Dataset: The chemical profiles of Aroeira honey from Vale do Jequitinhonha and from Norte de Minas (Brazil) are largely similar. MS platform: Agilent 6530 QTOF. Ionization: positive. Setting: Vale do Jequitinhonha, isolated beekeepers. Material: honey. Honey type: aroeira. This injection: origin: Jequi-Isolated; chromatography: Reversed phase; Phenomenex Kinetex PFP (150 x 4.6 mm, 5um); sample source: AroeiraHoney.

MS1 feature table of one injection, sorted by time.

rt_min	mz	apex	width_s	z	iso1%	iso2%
6.03	265.021	1.1e3	4	-	-	-
6.04	216.124	1.1e3	11	-	-	-
6.05	134.893	1.5e3	16	-	-	-
6.05	166.961	1.1e3	6	-	-	-
6.05	134.942	9.5e2	15	-	-	-
6.05	266.102	1.1e3	4	-	-	-
6.07	189.066	1.3e3	5	-	-	-
6.08	149.095	9.6e2	5	-	-	-
6.09	140.958	1.5e3	4	-	-	-
6.10	308.113	2.1e3	5	-	-	-
6.10	108.081	1.0e3	4	-	-	-
6.11	365.103	1.5e3	10	-	-	-
6.11	501.161	1.9e3	4	1	23	-
6.11	137.964	1.3e3	28	-	-	-
6.11	320.112	9.7e2	3	-	-	-
6.12	146.060	1.1e3	6	-	-	-
6.13	255.268	1.2e3	8	-	-	-
6.13	179.071	1.2e3	15	-	-	-
6.14	122.968	1.8e3	35	-	-	-
6.14	141.004	1.6e3	13	-	-	-
6.14	234.153	1.3e3	6	-	-	-
6.15	180.102	3.7e3	5	-	-	-
6.15	136.062	1.6e3	9	-	-	-
6.15	297.242	1.3e3	6	-	-	-
6.15	154.977	1.0e3	7	-	-	-
6.15	943.991	9.7e2	13	-	-	-
6.16	122.054	9.8e2	6	-	-	-
6.16	490.191	2.6e3	7	1	36	-
6.16	152.903	2.1e3	27	-	-	-
6.16	316.993	1.1e3	3	-	-	-
6.17	150.078	1.7e3	3	-	-	-
6.18	391.284	2.0e3	17	1	42	-
6.18	135.044	1.8e3	20	-	-	-
6.18	188.080	1.8e3	6	-	-	-
6.18	414.269	1.5e3	26	-	-	-
6.19	140.958	1.6e3	21	-	-	-
6.19	107.049	1.4e3	9	-	-	-
6.19	188.083	1.4e3	5	-	-	-
6.20	412.218	1.2e3	30	-	-	-
6.20	441.297	1.1e3	13	-	-	-
6.21	923.013	3.3e3	13	-	-	-
6.21	167.034	1.2e3	9	-	-	-
6.22	194.118	2.7e3	31	-	-	-
6.22	105.035	1.2e3	23	-	-	-
6.22	161.061	1.9e3	7	-	-	-
6.22	109.944	1.3e3	4	-	-	-
6.23	351.122	3.0e3	6	-	-	-
6.23	122.096	3.0e3	21	-	-	-
6.23	329.171	2.0e3	9	-	-	-
6.23	393.298	1.5e3	14	-	-	-
6.23	121.084	1.1e3	7	-	-	-
6.23	179.118	1.1e3	7	-	-	-
6.23	303.150	1.0e3	4	-	-	-
6.24	297.240	1.9e3	5	-	-	-
6.24	250.092	1.3e3	4	-	-	-
6.24	119.049	1.1e3	7	-	-	-
6.24	162.133	1.1e3	5	-	-	-
6.24	175.918	1.1e3	6	-	-	-
6.25	312.135	2.7e3	5	-	-	-
6.25	274.108	2.1e3	6	-	-	-
6.25	220.099	1.7e3	6	-	-	-
6.25	141.958	1.7e3	17	-	-	-
6.25	158.061	1.1e3	10	-	-	-
6.25	280.120	1.1e3	5	-	-	-
6.25	273.184	1.1e3	13	-	-	-
6.25	303.145	1.0e3	19	-	-	-
6.26	246.112	3.9e3	7	1	25	-
6.26	121.030	3.0e3	29	-	-	-
6.26	166.086	1.6e3	7	-	-	-
6.26	315.158	1.5e3	22	1	30	-
6.26	174.092	1.4e3	6	-	-	-
6.26	320.117	1.0e3	10	-	-	-
6.27	265.127	1.6e3	4	-	-	-
6.27	159.067	1.3e3	5	-	-	-
6.27	117.057	1.2e3	5	-	-	-
6.27	241.944	2.6e3	97	-	-	-
6.27	143.074	2.1e3	4	-	-	-
6.27	244.097	1.5e3	6	-	-	-
6.27	153.042	1.4e3	5	-	-	-
6.27	243.940	1.1e3	17	-	-	-
6.27	129.102	1.0e3	12	-	-	-
6.27	131.072	9.7e2	4	-	-	-
6.28	136.076	1.7e3	4	-	-	-
6.28	143.070	1.7e3	6	-	-	-
6.28	115.054	1.4e3	4	-	-	-
6.28	111.044	9.8e2	25	-	-	-
6.29	132.081	4.0e3	5	-	-	-
6.29	265.028	1.2e3	3	-	-	-
6.29	142.066	1.2e3	6	-	-	-
6.29	170.997	1.2e3	10	-	-	-
6.30	323.124	1.7e3	5	-	-	-
6.30	107.087	1.0e3	4	-	-	-
6.30	236.130	9.8e2	10	-	-	-
6.31	501.158	3.7e3	6	-	-	-
6.31	152.981	2.0e3	35	-	-	-
6.32	126.948	1.3e3	7	-	-	-
6.32	320.113	1.1e3	3	-	-	-
6.32	441.295	9.5e2	14	-	-	-
6.33	110.072	1.4e3	5	-	-	-
6.33	339.154	1.2e3	9	-	-	-
